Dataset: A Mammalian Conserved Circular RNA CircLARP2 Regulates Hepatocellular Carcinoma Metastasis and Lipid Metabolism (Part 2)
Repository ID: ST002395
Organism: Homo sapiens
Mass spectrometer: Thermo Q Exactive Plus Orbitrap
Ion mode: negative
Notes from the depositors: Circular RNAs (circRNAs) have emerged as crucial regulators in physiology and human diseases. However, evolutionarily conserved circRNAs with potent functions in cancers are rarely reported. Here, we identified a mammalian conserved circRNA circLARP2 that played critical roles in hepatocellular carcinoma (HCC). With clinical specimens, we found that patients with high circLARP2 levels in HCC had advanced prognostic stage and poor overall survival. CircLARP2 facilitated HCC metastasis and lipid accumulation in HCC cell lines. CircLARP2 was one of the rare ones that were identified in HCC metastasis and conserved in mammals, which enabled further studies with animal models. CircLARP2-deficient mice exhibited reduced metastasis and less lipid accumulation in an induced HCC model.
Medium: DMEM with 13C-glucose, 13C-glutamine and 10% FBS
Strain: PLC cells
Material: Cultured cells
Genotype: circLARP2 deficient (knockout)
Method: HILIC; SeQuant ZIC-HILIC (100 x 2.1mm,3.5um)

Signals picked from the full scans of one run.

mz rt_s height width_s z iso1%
845.560 786 2.6e5 13 - -
834.525 786 2.4e5 17 - -
833.520 787 3.7e5 18 - -
912.563 788 1.8e5 13 - -
793.600 788 1.8e5 13 - -
862.545 789 8.3e5 28 - -
132.868 791 5.4e5 7 - -
753.538 791 2.2e5 17 1 46
788.584 791 2.1e5 13 - -
759.558 791 2.0e5 11 1 58
765.578 791 1.4e5 6 1 49
779.554 791 8.7e5 13 1 45
776.542 791 5.5e5 13 1 48
121.029 791 3.8e5 17 - -
789.587 791 2.4e5 17 - -
747.518 791 2.3e5 15 1 57
783.566 791 2.3e5 13 1 73
875.548 791 2.2e5 17 - -
791.594 791 2.1e5 16 - -
763.572 791 1.4e5 9 - -
785.573 791 2.6e5 13 1 74
843.555 791 2.0e5 13 - -
818.536 791 1.4e5 10 - -
810.530 794 2.7e5 18 - -
761.565 794 1.6e5 8 - -
757.552 794 1.5e5 13 - -
874.544 795 4.3e5 19 - -
871.534 795 3.9e5 19 - -
876.553 795 1.8e5 21 - -
790.591 795 1.7e5 16 - -
880.565 795 1.5e5 15 - -
883.576 795 1.3e5 14 - -
132.868 798 4.6e5 4 - -
872.537 798 1.9e5 14 - -
811.532 798 1.5e5 19 - -
859.535 799 6.3e5 29 - -
884.579 799 1.8e5 15 - -
882.571 800 1.8e5 15 - -
881.568 801 1.5e5 19 - -
914.578 803 2.3e5 23 - -
229.020 803 2.0e5 62 - -
850.545 806 1.7e5 9 - -
255.233 807 6.1e5 73 - -
139.007 807 2.7e5 21 - -
789.543 808 2.8e5 17 - -
916.586 808 2.6e5 13 - -
812.546 808 2.5e5 5 - -
787.533 808 2.1e5 9 - -
820.549 809 5.7e5 5 1 48
760.513 809 5.1e5 13 1 66
795.537 809 5.0e5 7 1 33
763.523 809 4.5e5 11 1 75
786.531 809 3.3e5 12 - -
911.565 809 2.8e5 14 - -
772.553 809 2.7e5 4 - -
773.560 809 2.3e5 9 - -
771.550 809 2.2e5 4 - -
774.562 809 2.1e5 9 - -
790.549 809 2.1e5 7 - -
775.566 809 1.8e5 14 - -
770.546 809 1.6e5 15 - -
776.570 809 1.6e5 6 - -
815.555 809 1.5e5 7 - -
813.543 809 1.5e5 19 - -
777.571 809 1.4e5 10 - -
391.288 810 4.9e5 25 1 24
283.264 810 7.1e5 73 - -
175.909 810 5.8e5 19 - -
110.976 810 3.3e5 6 - -
311.169 810 1.9e5 12 - -
823.561 810 1.9e5 6 1 45
130.955 811 1.5e5 26 - -
766.534 811 1.7e5 14 1 55
794.534 811 9.2e5 8 - -
788.545 811 3.2e5 10 - -
797.542 811 2.6e5 9 - -
148.061 814 5.8e5 8 - -
206.942 814 1.9e5 7 - -
791.554 814 1.8e5 8 - -
907.624 814 1.4e5 13 1 65
131.944 815 6.8e5 3 - -
123.902 815 3.1e5 63 - -
139.007 815 2.8e5 11 - -
206.898 815 1.5e5 19 - -
202.939 815 3.3e5 14 - -
201.941 815 2.9e5 12 - -
169.017 815 1.4e5 8 - -
178.911 815 7.1e5 21 - -
131.944 816 6.6e5 6 - -
128.950 816 3.0e5 20 - -
198.941 816 2.6e5 15 - -
159.979 816 2.0e5 12 - -
203.941 816 2.0e5 11 - -
126.031 816 2.0e5 4 - -
141.019 816 1.9e5 9 - -
135.971 816 1.8e5 12 - -
158.893 816 8.9e5 22 - -
239.096 816 8.4e5 16 - -
204.940 816 4.3e5 14 - -
249.041 816 3.4e5 11 - -
